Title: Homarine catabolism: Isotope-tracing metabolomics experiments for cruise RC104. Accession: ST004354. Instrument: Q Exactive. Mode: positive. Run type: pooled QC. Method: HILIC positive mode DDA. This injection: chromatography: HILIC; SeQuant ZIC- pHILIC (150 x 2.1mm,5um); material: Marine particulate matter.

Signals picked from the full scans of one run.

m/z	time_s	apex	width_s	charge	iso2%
201.0012	1192	8.2e3	40	-	-
254.9655	1192	8.1e3	13	-	-
123.0494	1194	3.9e4	24	-	-
164.0806	1194	1.8e4	16	-	-
103.5511	1194	1.2e4	80	-	-
669.8651	1194	8.8e3	24	-	-
164.6118	1194	8.8e3	50	-	-
123.3941	1195	1.7e4	24	-	-
279.1588	1195	1.4e4	129	-	-
453.9738	1195	1.0e4	136	-	-
62.9824	1195	9.8e3	48	-	-
163.5244	1195	9.8e3	50	-	-
156.9826	1196	2.4e4	36	-	-
132.1019	1196	1.2e4	45	-	-
123.0165	1196	9.3e3	9	-	-
186.9608	1196	8.8e3	41	-	-
147.0916	1198	1.0e4	29	-	-
274.2737	1199	7.6e3	33	-	-
142.0481	1201	2.1e4	17	-	-
115.0602	1201	1.5e4	107	-	-
81.5211	1201	8.1e3	19	-	-
259.0081	1201	7.6e3	9	-	-
500.9477	1202	1.1e4	63	-	-
117.0661	1202	9.3e3	76	-	-
255.9623	1202	8.1e3	34	-	-
104.0494	1204	9.1e3	58	-	-
197.9948	1204	8.0e3	17	-	-
172.1160	1204	8.0e3	26	-	-
165.0639	1205	5.3e4	10	-	-
123.0659	1205	1.3e4	16	-	-
295.9777	1205	9.3e3	34	-	-
74.0329	1206	9.7e3	57	-	-
166.0708	1208	5.6e4	17	-	-
236.0738	1209	1.6e4	41	-	-
226.1588	1209	9.3e3	7	-	-
126.0204	1209	8.5e3	27	-	-
119.0397	1211	4.1e4	23	-	-
498.9145	1212	1.1e4	87	-	-
253.9521	1212	1.0e4	38	-	-
343.2952	1212	9.6e3	180	-	-
88.1126	1212	8.0e3	32	-	-
605.8917	1212	7.9e3	19	-	-
158.1539	1213	1.0e4	111	-	-
454.9602	1213	1.0e4	54	-	-
392.2872	1213	1.0e4	37	-	-
167.1541	1213	9.4e3	61	-	-
138.9687	1213	7.7e3	59	-	-
222.9524	1213	7.6e3	26	-	-
123.3942	1215	1.6e4	16	-	-
558.9173	1215	8.6e3	51	-	-
145.0188	1215	8.4e3	26	-	-
156.9825	1216	2.2e4	16	-	-
123.0652	1216	1.2e4	44	-	-
346.9497	1216	9.7e3	47	-	-
187.1263	1216	7.8e3	16	-	-
165.0639	1218	5.4e4	14	-	-
319.1139	1218	1.5e4	10	-	-
497.9179	1218	1.3e4	27	-	-
394.0065	1218	1.0e4	106	-	-
100.0509	1218	9.4e3	21	-	-
374.9618	1218	9.1e3	51	-	-
99.9709	1218	9.0e3	40	-	-
220.9194	1218	8.2e3	13	-	-
69.0454	1219	1.5e4	77	-	-
257.1528	1219	7.8e3	20	-	-
396.0926	1221	9.6e3	12	-	-
192.9539	1221	9.1e3	37	-	-
163.0752	1221	8.4e3	50	-	-
603.8934	1222	9.3e3	76	-	-
119.0397	1225	5.1e4	13	-	-
114.1109	1225	1.1e4	231	-	-
295.9777	1225	1.1e4	13	-	-
99.9877	1225	1.0e4	389	-	-
290.2686	1226	1.0e4	30	-	-
480.9395	1226	8.2e3	19	-	-
669.8647	1226	8.0e3	7	-	-
139.1229	1228	1.3e4	63	-	-
254.9987	1228	7.9e3	54	-	-
198.0092	1229	3.0e4	69	-	-
156.9826	1231	2.2e4	17	-	-
115.0590	1231	1.9e4	16	-	-
663.8609	1231	1.3e4	31	-	-
499.9511	1232	9.7e3	86	-	-
220.9193	1232	8.4e3	62	-	-
255.9622	1232	7.9e3	23	-	-
142.0480	1235	2.1e4	20	-	-
200.0446	1235	9.1e3	315	-	-
128.9535	1235	8.8e3	45	-	-
226.0341	1235	7.8e3	18	-	-
115.1232	1236	4.6e4	453	-	-
112.0508	1236	9.3e3	42	-	-
301.9517	1236	8.5e3	91	-	-
153.0328	1236	8.4e3	10	-	-
136.9708	1236	8.3e3	31	-	-
96.0812	1238	1.9e4	361	-	-
747.8304	1238	8.6e3	41	-	-
105.0743	1238	7.9e3	44	-	-
123.3940	1239	1.6e4	11	-	-
418.9515	1239	1.4e4	28	-	-
142.9962	1239	9.0e3	23	-	-
237.0007	1239	8.8e3	49	-	-
225.9840	1240	1.3e4	190	-	-
186.9440	1240	1.1e4	25	-	-
187.1263	1240	8.6e3	8	-	-
359.1382	1240	8.5e3	49	-	-
167.0127	1240	8.2e3	20	-	-
153.0505	1242	1.1e4	75	-	-
112.0953	1242	8.8e3	34	-	-
642.8873	1242	8.4e3	12	-	-
165.0639	1243	5.5e4	23	-	-
178.0824	1243	1.0e4	85	-	-
319.1145	1243	8.7e3	19	-	-
181.1626	1243	7.8e3	23	-	-
102.0133	1243	7.7e3	100	-	-
197.0168	1245	7.6e3	58	-	-
224.9872	1246	1.0e4	158	-	-
172.1160	1246	8.4e3	67	-	-
525.8930	1248	1.2e4	91	-	-
273.2533	1248	1.2e4	93	-	-
603.8932	1248	8.4e3	16	-	-
346.9495	1248	8.2e3	19	-	-
103.0869	1249	1.3e4	33	-	-
336.1222	1249	8.8e3	19	-	-
62.9824	1250	1.1e4	13	-	-
183.0806	1250	9.6e3	48	-	-
158.1651	1250	9.2e3	21	-	-
142.1226	1250	8.4e3	78	-	-
201.0205	1250	8.0e3	10	-	-
142.0480	1252	2.3e4	23	-	-
127.0173	1253	1.1e4	56	-	-
295.9776	1253	1.0e4	79	-	-
131.0815	1253	7.6e3	68	-	-
241.0225	1255	8.4e3	58	-	-
165.0639	1256	5.4e4	16	-	-
89.0602	1256	1.0e4	89	-	-
127.0866	1258	1.2e4	72	-	-
104.0495	1258	1.1e4	42	-	-
156.9826	1259	2.4e4	15	-	-
145.0188	1261	9.5e3	38	-	-
118.1228	1262	9.8e3	38	-	-
89.0795	1262	8.7e3	30	-	-
138.9688	1262	8.2e3	41	-	-
201.0205	1262	8.2e3	14	-	-
669.8654	1262	7.6e3	40	-	-
123.3942	1263	1.6e4	28	-	-
81.5211	1263	1.2e4	71	-	-
182.0278	1263	8.7e3	48	-	-
254.9654	1263	8.2e3	22	-	-
103.0869	1263	7.8e3	18	-	-
253.9521	1263	7.6e3	13	-	-
147.0916	1265	1.2e4	71	-	-
101.1077	1265	1.0e4	29	-	-
181.9942	1265	8.9e3	103	-	-
99.9710	1265	8.7e3	37	-	-
470.9378	1265	7.7e3	15	-	-
142.0480	1266	1.7e4	14	-	-
166.0733	1266	9.6e3	8	-	-
131.1179	1266	9.5e3	89	-	-
169.0468	1266	8.6e3	44	-	-
115.5573	1267	1.8e4	17	-	-
126.0204	1267	9.4e3	23	-	-
165.0640	1269	5.5e4	13	-	-
223.0963	1269	2.2e4	187	-	-
172.1524	1269	1.2e4	37	-	-
112.0508	1269	1.0e4	28	-	-
167.1541	1269	9.0e3	54	-	-
308.9568	1269	8.7e3	71	-	-
109.1015	1269	8.4e3	42	-	-
222.9524	1269	8.0e3	15	-	-
119.0397	1270	5.0e4	47	-	-
114.1109	1270	9.9e3	10	-	-
127.0173	1270	9.4e3	15	-	-
290.2686	1270	8.5e3	29	-	-
289.9841	1272	1.4e4	36	-	-
125.1074	1272	1.1e4	91	-	-
226.0529	1272	8.7e3	79	-	-
229.1990	1272	8.1e3	36	-	-
226.1800	1272	7.8e3	48	-	-
197.9947	1273	1.1e4	38	-	-
244.1906	1274	8.1e3	25	-	-
319.1152	1276	1.2e4	27	-	-
103.5512	1276	8.8e3	20	-	-
163.0753	1276	7.9e3	7	-	-
303.9587	1277	9.8e3	110	-	-
214.9021	1277	8.4e3	78	-	-
324.9677	1277	8.2e3	33	-	-
152.1281	1277	7.9e3	11	-	-
504.9120	1277	7.6e3	54	-	-
123.0153	1279	1.1e4	24	-	-
747.8302	1279	9.4e3	20	-	-
142.9962	1279	8.3e3	93	-	-
156.9826	1280	2.1e4	16	-	-
145.1083	1280	1.3e4	101	-	-
257.1527	1280	8.1e3	43	-	-
225.0374	1282	9.3e3	27	-	-
164.6118	1284	9.3e3	79	-	-
102.0665	1284	8.1e3	15	-	-
165.0640	1286	5.5e4	13	-	-
119.0397	1286	5.2e4	49	-	-
164.1433	1286	2.9e4	106	-	-
